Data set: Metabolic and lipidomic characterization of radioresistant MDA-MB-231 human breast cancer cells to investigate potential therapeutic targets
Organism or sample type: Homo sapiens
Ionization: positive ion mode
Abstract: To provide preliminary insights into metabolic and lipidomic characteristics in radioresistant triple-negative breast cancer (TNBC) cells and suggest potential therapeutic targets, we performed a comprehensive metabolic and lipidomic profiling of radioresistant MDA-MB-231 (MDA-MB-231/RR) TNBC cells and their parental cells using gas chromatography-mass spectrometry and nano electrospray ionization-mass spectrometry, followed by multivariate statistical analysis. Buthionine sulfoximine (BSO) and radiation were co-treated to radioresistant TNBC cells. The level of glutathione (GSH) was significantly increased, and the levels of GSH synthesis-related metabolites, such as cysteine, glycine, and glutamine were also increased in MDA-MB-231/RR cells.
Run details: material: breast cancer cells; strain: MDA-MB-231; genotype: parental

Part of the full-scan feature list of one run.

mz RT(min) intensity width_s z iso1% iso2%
1011.2 0.68 9.2e4 6 1 60 -
819.1 0.68 5.7e4 8 1 58 -
563.1 0.68 4.2e4 6 - - -
759.5 0.68 3.6e4 8 - - -
785.6 0.68 3.2e4 8 - - -
788.5 0.69 5.9e4 6 - - -
784.5 0.69 3.4e4 2 - - -
578.8 0.70 3.3e4 5 - - -
803.1 0.71 8.2e4 21 - - -
800.5 0.71 5.4e4 9 - - -
818.9 0.71 5.0e4 5 - - -
610.8 0.71 3.7e4 3 - - -
733.6 0.71 3.2e4 8 - - -
804.4 0.71 3.9e4 6 - - -
758.2 0.71 3.3e4 6 - - -
787.2 0.71 1.1e5 20 - - -
595.1 0.71 3.9e4 3 - - -
1009.5 0.71 3.2e4 9 - - -
787.4 0.71 7.6e4 1 - - -
1010.6 0.71 4.9e4 5 - - -
1011.6 0.72 9.5e4 2 - - -
1013.0 0.72 3.5e4 1 - - -
608.9 0.72 3.6e4 8 - - -
758.5 0.72 3.6e4 7 - - -
788.1 0.73 6.6e4 3 - - -
788.5 0.73 6.2e4 7 - - -
594.8 0.73 4.0e4 8 - - -
782.5 0.73 3.3e4 2 - - -
507.6 0.73 4.7e4 3 - - -
592.9 0.73 3.6e4 7 - - -
608.9 0.73 3.2e4 3 - - -
1012.5 0.73 7.3e4 5 - - -
761.8 0.73 4.5e4 1 - - -
507.6 0.74 5.4e4 7 - - -
788.8 0.74 4.4e4 4 - - -
785.5 0.74 4.0e4 9 - - -
746.5 0.74 3.2e4 10 - - -
734.6 0.74 3.1e4 3 - - -
761.4 0.74 5.6e4 11 - - -
788.1 0.75 7.1e4 17 - - -
578.7 0.75 3.3e4 1 - - -
1009.3 0.75 3.8e4 6 - - -
1013.7 0.75 3.4e4 3 1 39 -
818.3 0.75 3.4e4 5 - - -
820.0 0.75 3.3e4 12 - - -
803.3 0.76 6.3e4 1 - - -
760.6 0.76 8.5e4 1 - - -
1010.1 0.76 3.2e4 4 - - -
788.2 0.76 5.4e4 2 - - -
578.9 0.76 3.3e4 6 - - -
610.9 0.77 3.7e4 13 - - -
1013.2 0.77 4.8e4 9 - - -
758.8 0.77 3.4e4 14 1 76 -
1010.6 0.77 5.6e4 4 - - -
786.2 0.78 6.1e4 1 - - -
803.2 0.78 7.6e4 6 - - -
563.4 0.78 3.4e4 2 - - -
800.4 0.79 3.9e4 2 - - -
762.5 0.79 3.3e4 15 - - -
786.5 0.79 1.0e5 7 - - -
784.8 0.79 3.7e4 14 - - -
819.3 0.79 5.3e4 8 - - -
1011.3 0.79 9.9e4 8 - - -
758.4 0.80 3.5e4 2 1 72 -
818.8 0.80 4.5e4 2 - - -
720.6 0.80 3.2e4 2 - - -
1010.5 0.81 5.3e4 4 - - -
787.8 0.81 8.1e4 22 - - -
803.1 0.81 7.9e4 6 - - -
1012.1 0.81 7.9e4 8 - - -
801.2 0.81 5.5e4 9 - - -
820.1 0.82 3.4e4 6 1 56 -
801.8 0.82 4.7e4 6 - - -
786.8 0.82 8.6e4 1 - - -
803.3 0.82 6.4e4 1 - - -
789.0 0.82 4.2e4 7 - - -
785.8 0.82 3.9e4 7 - - -
592.8 0.82 3.3e4 10 - - -
563.1 0.83 4.0e4 9 - - -
803.4 0.83 5.3e4 2 - - -
732.7 0.83 5.0e4 1 - - -
1011.7 0.83 9.1e4 3 - - -
1012.3 0.83 7.4e4 7 - - -
611.1 0.83 3.7e4 9 - - -
818.6 0.84 4.0e4 2 - - -
788.5 0.84 5.9e4 4 - - -
800.9 0.84 6.0e4 24 1 82 -
761.8 0.84 4.2e4 1 1 69 -
802.9 0.84 7.6e4 10 - - -
787.9 0.84 6.9e4 4 - - -
820.1 0.85 3.8e4 7 - - -
782.5 0.85 3.1e4 5 - - -
789.3 0.85 3.3e4 4 - - -
800.5 0.86 4.8e4 7 - - -
759.6 0.86 3.7e4 5 - - -
804.4 0.86 4.3e4 6 - - -
562.9 0.86 3.8e4 2 - - -
804.0 0.87 5.7e4 12 - - -
818.8 0.87 5.0e4 11 - - -
1010.6 0.87 4.2e4 2 - - -
800.2 0.87 3.7e4 1 - - -
1009.2 0.87 3.5e4 2 - - -
802.1 0.87 5.4e4 11 - - -
804.6 0.87 3.9e4 2 - - -
759.9 0.87 5.0e4 1 - - -
761.4 0.88 6.2e4 8 1 42 -
720.4 0.88 4.0e4 9 - - -
802.6 0.88 7.6e4 12 - - -
594.8 0.88 3.8e4 14 - - -
1013.3 0.88 4.9e4 7 - - -
595.1 0.88 4.0e4 6 - - -
760.6 0.88 1.0e5 2 - - -
787.6 0.88 8.4e4 3 - - -
563.1 0.88 4.3e4 9 - - -
785.2 0.89 3.2e4 3 - - -
801.8 0.89 4.7e4 5 - - -
820.2 0.89 3.4e4 6 - - -
758.5 0.89 3.8e4 6 - - -
594.3 0.89 3.2e4 3 - - -
800.4 0.90 4.5e4 2 - - -
578.4 0.90 3.3e4 9 - - -
786.1 0.90 5.9e4 2 - - -
507.7 0.90 4.6e4 1 - - -
1011.4 0.90 1.0e5 8 1 74 -
610.6 0.91 3.8e4 9 - - -
804.5 0.91 3.8e4 3 - - -
1010.4 0.91 3.4e4 6 - - -
760.5 0.92 1.1e5 11 - - -
507.6 0.92 4.8e4 7 - - -
1012.2 0.92 6.3e4 1 - - -
818.9 0.92 5.3e4 10 1 53 -
784.5 0.92 3.5e4 7 - - -
803.2 0.93 7.3e4 3 - - -
746.5 0.93 3.3e4 5 - - -
578.7 0.93 3.2e4 9 1 47 -
732.5 0.93 5.7e4 11 1 41 -
760.1 0.93 4.7e4 1 - - -
758.6 0.93 3.7e4 11 - - -
720.2 0.93 3.2e4 2 - - -
787.6 0.94 9.2e4 5 - - -
720.4 0.94 3.9e4 7 - - -
594.6 0.94 3.8e4 7 - - -
784.8 0.94 3.5e4 10 - - -
804.1 0.94 4.6e4 4 - - -
733.5 0.94 3.2e4 5 - - -
800.7 0.94 5.5e4 4 - - -
1010.7 0.95 5.8e4 6 - - -
786.7 0.95 1.0e5 6 - - -
762.0 0.95 3.7e4 1 - - -
1013.2 0.95 4.4e4 4 - - -
1011.7 0.95 7.4e4 2 - - -
803.9 0.96 6.0e4 11 - - -
609.0 0.96 3.4e4 12 - - -
761.5 0.96 5.5e4 12 - - -
801.0 0.97 6.7e4 13 - - -
803.3 0.97 7.6e4 7 - - -
785.7 0.97 3.5e4 3 - - -
1012.6 0.97 7.1e4 5 - - -
1012.3 0.97 7.4e4 7 1 69 -
507.6 0.97 4.3e4 6 - - -
787.2 0.98 1.1e5 10 - - -
563.3 0.98 3.7e4 5 - - -
732.5 0.98 6.3e4 3 - - -
611.0 0.98 3.7e4 10 - - -
594.4 0.98 3.3e4 3 - - -
802.8 0.98 7.8e4 8 - - -
785.7 0.98 4.0e4 5 - - -
820.0 0.98 3.9e4 7 - - -
733.0 0.99 3.6e4 1 - - -
801.7 0.99 4.8e4 7 - - -
594.9 0.99 4.1e4 9 - - -
594.8 0.99 4.1e4 13 - - -
732.6 1.00 5.8e4 2 - - -
1011.4 1.00 9.7e4 7 - - -
805.1 1.00 3.6e4 5 - - -
787.5 1.00 9.2e4 5 - - -
802.4 1.00 6.4e4 8 - - -
789.1 1.00 3.6e4 4 - - -
1013.2 1.01 4.7e4 7 1 52 -
761.2 1.01 4.3e4 3 - - -
578.9 1.01 3.3e4 9 - - -
720.4 1.01 3.4e4 6 - - -
788.6 1.02 6.4e4 6 - - -
786.0 1.03 4.8e4 1 - - -
578.8 1.03 3.5e4 4 - - -
803.4 1.03 7.7e4 3 - - -
610.8 1.03 3.6e4 11 - - -
1011.6 1.04 8.4e4 2 - - -
1010.7 1.04 5.4e4 6 - - -
563.1 1.04 4.4e4 11 - - -
720.4 1.04 4.3e4 7 - - -
758.5 1.04 4.4e4 11 - - -
1012.4 1.05 6.7e4 2 - - -
610.4 1.05 3.7e4 6 - - -
819.5 1.05 3.5e4 1 - - -
787.1 1.05 1.1e5 10 - - -
800.9 1.05 4.5e4 1 - - -
804.3 1.05 4.3e4 4 1 46 -
818.4 1.05 3.3e4 2 - - -
1011.0 1.06 8.4e4 6 - - -
819.3 1.06 5.8e4 3 - - -
786.6 1.06 1.1e5 5 - - -
803.1 1.06 7.0e4 4 - - -
1013.3 1.06 4.6e4 8 1 42 -
734.5 1.06 3.2e4 4 - - -
507.6 1.06 4.6e4 6 - - -
819.0 1.07 5.3e4 14 - - -
819.1 1.07 5.6e4 9 - - -
784.5 1.07 3.2e4 3 - - -
732.5 1.08 6.1e4 1 - - -
818.3 1.08 3.9e4 6 - - -
720.6 1.08 3.6e4 3 - - -
593.0 1.08 3.4e4 2 1 54 -
759.0 1.08 3.1e4 4 - - -
563.3 1.08 3.3e4 2 - - -
506.6 1.08 1.2e5 21 - - -
1012.4 1.09 7.1e4 2 - - -
761.6 1.09 6.1e4 6 - - -
563.1 1.09 4.4e4 8 1 44 28
594.8 1.09 3.5e4 7 - - -
802.7 1.09 6.8e4 3 - - -
578.7 1.09 3.7e4 5 - - -
801.1 1.09 6.2e4 12 - - -
803.2 1.09 7.7e4 6 - - -
800.6 1.09 6.4e4 4 - - -
761.3 1.09 3.9e4 1 - - -
732.5 1.10 5.9e4 4 1 56 -
786.6 1.10 1.0e5 3 - - -
734.5 1.10 3.4e4 8 - - -
760.7 1.10 8.7e4 1 - - -
804.8 1.10 3.2e4 12 - - -
1011.2 1.11 9.9e4 8 - - -
563.3 1.11 4.2e4 1 - - -
746.6 1.12 3.5e4 2 - - -
789.2 1.12 3.4e4 7 - - -
507.6 1.12 4.5e4 6 1 44 -
787.1 1.12 1.0e5 7 - - -
786.0 1.12 4.5e4 3 - - -
784.7 1.12 3.5e4 10 - - -
732.9 1.13 3.5e4 1 - - -
563.4 1.13 3.3e4 3 - - -
800.7 1.13 5.9e4 3 - - -
818.7 1.14 4.9e4 5 - - -
804.3 1.14 4.4e4 7 - - -
802.6 1.14 8.1e4 6 - - -
788.2 1.14 6.4e4 3 - - -
507.7 1.14 4.3e4 1 1 48 -
761.1 1.14 6.8e4 1 - - -
788.0 1.15 6.5e4 6 - - -
595.0 1.15 4.0e4 3 - - -
720.4 1.15 3.3e4 8 1 62 -
819.0 1.15 5.8e4 11 1 61 -
786.2 1.15 6.3e4 1 - - -
803.8 1.15 5.0e4 12 - - -
578.7 1.15 3.2e4 11 - - -
787.7 1.16 7.7e4 16 - - -
1012.4 1.16 7.3e4 6 - - -
578.4 1.16 3.6e4 5 1 48 -
506.6 1.16 1.0e5 3 - - -
801.5 1.16 5.5e4 22 - - -
594.9 1.16 4.3e4 7 - - -
760.5 1.17 1.0e5 8 - - -
788.1 1.17 6.8e4 4 - - -
732.5 1.17 5.6e4 5 - - -
1010.5 1.17 4.4e4 3 - - -
1010.8 1.17 5.6e4 1 - - -
803.8 1.18 4.3e4 4 - - -
507.6 1.18 3.9e4 1 - - -
784.6 1.18 3.4e4 5 - - -
789.4 1.18 3.3e4 6 - - -
594.4 1.18 3.2e4 1 - - -
785.7 1.18 3.5e4 7 - - -
786.7 1.18 9.9e4 10 - - -
803.2 1.18 7.6e4 5 - - -
761.5 1.18 5.9e4 12 - - -
801.5 1.19 5.1e4 3 - - -
804.0 1.19 5.0e4 15 - - -
734.5 1.19 3.2e4 7 - - -
1012.2 1.19 7.5e4 10 - - -
800.9 1.19 6.2e4 9 - - -
507.6 1.19 4.8e4 2 - - -
759.8 1.19 3.6e4 5 - - -
1011.3 1.20 1.0e5 13 - - -
594.1 1.20 3.2e4 4 - - -
1010.5 1.20 3.7e4 4 - - -
746.5 1.20 3.2e4 7 - - -
594.8 1.20 3.9e4 9 - - -
1012.6 1.20 7.0e4 1 - - -
787.9 1.20 6.5e4 6 1 72 -
761.2 1.20 4.6e4 1 - - -
800.6 1.21 4.9e4 4 - - -
594.8 1.21 3.7e4 3 - - -
802.7 1.21 7.3e4 3 - - -
1012.3 1.21 7.6e4 5 - - -
784.6 1.22 3.2e4 3 - - -
761.2 1.22 4.3e4 3 - - -
819.8 1.22 3.8e4 12 - - -
1012.8 1.22 6.0e4 2 - - -
801.2 1.23 7.1e4 7 - - -
758.5 1.23 3.6e4 8 - - -
1013.3 1.23 4.6e4 7 - - -
789.1 1.23 4.5e4 8 - - -
786.9 1.23 9.6e4 4 - - -
732.7 1.24 5.3e4 1 - - -
804.1 1.24 4.7e4 9 - - -
579.0 1.24 3.3e4 6 - - -
563.1 1.24 4.2e4 3 - - -
800.8 1.24 5.5e4 3 - - -
610.5 1.24 3.7e4 24 - - -
804.4 1.25 4.0e4 4 - - -
788.7 1.25 4.6e4 3 - - -
720.5 1.25 3.6e4 6 - - -
820.1 1.25 4.2e4 2 - - -
785.8 1.25 3.7e4 7 - - -
507.6 1.25 4.6e4 3 - - -
732.3 1.26 4.4e4 1 - - -
786.2 1.26 7.6e4 3 - - -
732.5 1.26 5.9e4 4 1 55 -
803.2 1.26 8.1e4 10 - - -
761.8 1.27 5.0e4 2 - - -
720.2 1.27 3.2e4 2 - - -
563.1 1.27 4.2e4 8 - - -
594.7 1.27 4.2e4 15 - - -
760.5 1.27 9.8e4 7 - - -
802.7 1.27 7.3e4 4 - - -
746.5 1.27 3.2e4 6 - - -
802.9 1.28 7.2e4 7 - - -
733.5 1.28 3.6e4 6 - - -
1010.5 1.28 3.8e4 3 - - -
758.2 1.28 3.1e4 1 - - -
1011.4 1.28 9.5e4 12 1 64 -
788.3 1.28 7.0e4 20 - - -
819.0 1.28 6.1e4 7 1 63 -
1013.2 1.28 4.0e4 6 - - -
578.8 1.28 3.6e4 10 1 49 -
758.8 1.28 3.2e4 2 - - -
1011.5 1.29 8.4e4 2 - - -
734.6 1.29 3.3e4 8 - - -
784.7 1.29 3.7e4 8 - - -
506.6 1.29 1.1e5 13 - - -
787.3 1.29 1.1e5 15 - - -
720.5 1.30 3.4e4 2 - - -
803.4 1.30 5.7e4 1 - - -
802.3 1.30 5.7e4 7 - - -
507.6 1.30 4.2e4 3 - - -
1012.2 1.31 7.2e4 10 1 61 -
801.2 1.31 6.1e4 3 - - -
732.5 1.31 5.3e4 3 - - -
746.7 1.31 3.3e4 3 - - -
789.1 1.32 3.9e4 4 1 62 -
784.6 1.33 3.3e4 15 - - -
786.7 1.33 1.0e5 8 - - -
732.5 1.33 5.3e4 4 - - -
819.9 1.33 3.2e4 4 1 76 -
803.3 1.33 6.5e4 1 - - -
801.8 1.33 4.8e4 8 - - -
720.4 1.33 3.2e4 6 - - -
507.6 1.34 4.5e4 5 - - -
788.3 1.34 5.8e4 10 - - -
802.4 1.34 5.5e4 3 - - -
746.5 1.34 3.2e4 4 - - -
733.7 1.34 3.3e4 4 - - -
800.4 1.34 4.0e4 3 - - -
578.5 1.35 3.6e4 13 - - -
610.9 1.35 3.6e4 9 - - -
787.1 1.35 1.1e5 7 - - -
760.5 1.35 9.2e4 2 - - -
610.9 1.36 3.5e4 17 - - -
758.6 1.36 3.7e4 7 1 77 -
789.2 1.36 3.6e4 5 - - -
800.8 1.36 5.7e4 12 - - -
761.6 1.36 5.2e4 6 - - -
804.5 1.36 3.7e4 6 - - -
507.6 1.37 4.8e4 2 - - -
802.0 1.37 5.9e4 3 - - -
818.4 1.37 3.3e4 3 - - -
788.8 1.37 4.2e4 1 - - -
1011.4 1.38 1.0e5 5 - - -
804.1 1.38 4.9e4 5 - - -
802.7 1.38 7.1e4 8 - - -
563.2 1.38 3.9e4 4 - - -
1010.4 1.38 3.5e4 5 - - -
1010.8 1.38 6.7e4 4 - - -
732.6 1.38 5.8e4 4 - - -
788.2 1.39 6.3e4 7 - - -
802.3 1.39 4.7e4 1 - - -
761.4 1.39 5.9e4 4 1 52 18
746.5 1.39 3.6e4 5 - - -
610.3 1.39 3.4e4 5 - - -
1011.4 1.39 9.6e4 3 - - -
818.6 1.39 5.0e4 6 - - -
611.0 1.39 3.4e4 3 - - -
563.0 1.40 3.6e4 6 - - -
595.3 1.40 3.2e4 3 1 48 -
759.9 1.40 3.8e4 2 - - -
786.2 1.40 6.6e4 1 - - -
801.0 1.40 6.1e4 10 - - -
507.6 1.40 4.6e4 7 1 48 -
578.3 1.40 3.2e4 9 - - -
1012.7 1.41 6.5e4 2 - - -
